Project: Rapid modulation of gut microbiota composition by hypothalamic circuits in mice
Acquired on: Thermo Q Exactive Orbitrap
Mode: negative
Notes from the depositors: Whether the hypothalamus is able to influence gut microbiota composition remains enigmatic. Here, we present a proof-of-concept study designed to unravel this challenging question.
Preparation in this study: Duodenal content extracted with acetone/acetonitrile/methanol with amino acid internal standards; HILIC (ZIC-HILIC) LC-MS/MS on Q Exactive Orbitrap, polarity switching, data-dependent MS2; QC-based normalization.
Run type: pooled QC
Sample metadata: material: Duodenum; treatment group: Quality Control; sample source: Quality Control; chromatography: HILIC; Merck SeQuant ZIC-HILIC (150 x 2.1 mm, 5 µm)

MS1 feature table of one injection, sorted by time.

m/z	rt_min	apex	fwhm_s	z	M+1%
342.141	17.96	5.9e4	16	-	-
170.945	17.96	4.8e4	42	-	-
142.976	17.96	4.2e4	145	-	-
139.005	17.96	3.9e4	52	-	-
317.183	18.01	5.1e4	23	-	-
84.010	18.01	4.3e4	71	-	-
124.985	18.01	3.9e4	36	-	-
168.888	18.01	2.7e4	29	-	-
191.947	18.07	4.3e4	65	-	-
248.078	18.07	3.6e4	77	-	-
274.152	18.12	2.4e5	13	-	-
160.042	18.12	4.0e4	26	-	-
180.068	18.12	3.4e4	84	-	-
423.275	18.12	3.2e4	29	-	-
128.879	18.12	2.9e4	29	-	-
220.962	18.12	2.6e4	29	-	-
347.194	18.17	1.8e5	13	-	-
91.014	18.17	1.4e5	77	-	-
237.950	18.17	7.7e4	80	-	-
313.931	18.17	4.5e4	55	-	-
236.005	18.17	3.5e4	32	-	-
243.010	18.17	3.1e4	23	-	-
91.027	18.23	4.3e5	29	-	-
303.167	18.23	1.0e5	16	-	-
135.972	18.23	6.5e4	213	-	-
114.021	18.23	5.0e4	61	-	-
146.925	18.23	4.2e4	258	-	-
171.079	18.23	3.8e4	58	-	-
61.990	18.23	3.6e4	26	-	-
160.045	18.23	3.0e4	23	-	-
216.136	18.28	4.2e5	13	-	-
182.980	18.28	6.3e4	45	-	-
90.978	18.28	5.6e4	22	-	-
114.991	18.28	4.9e4	68	-	-
163.841	18.28	3.1e4	42	-	-
182.997	18.34	1.0e5	61	-	-
96.010	18.34	5.0e4	42	-	-
208.974	18.34	4.6e4	93	-	-
262.989	18.34	3.8e4	16	-	-
173.010	18.34	3.2e4	45	-	-
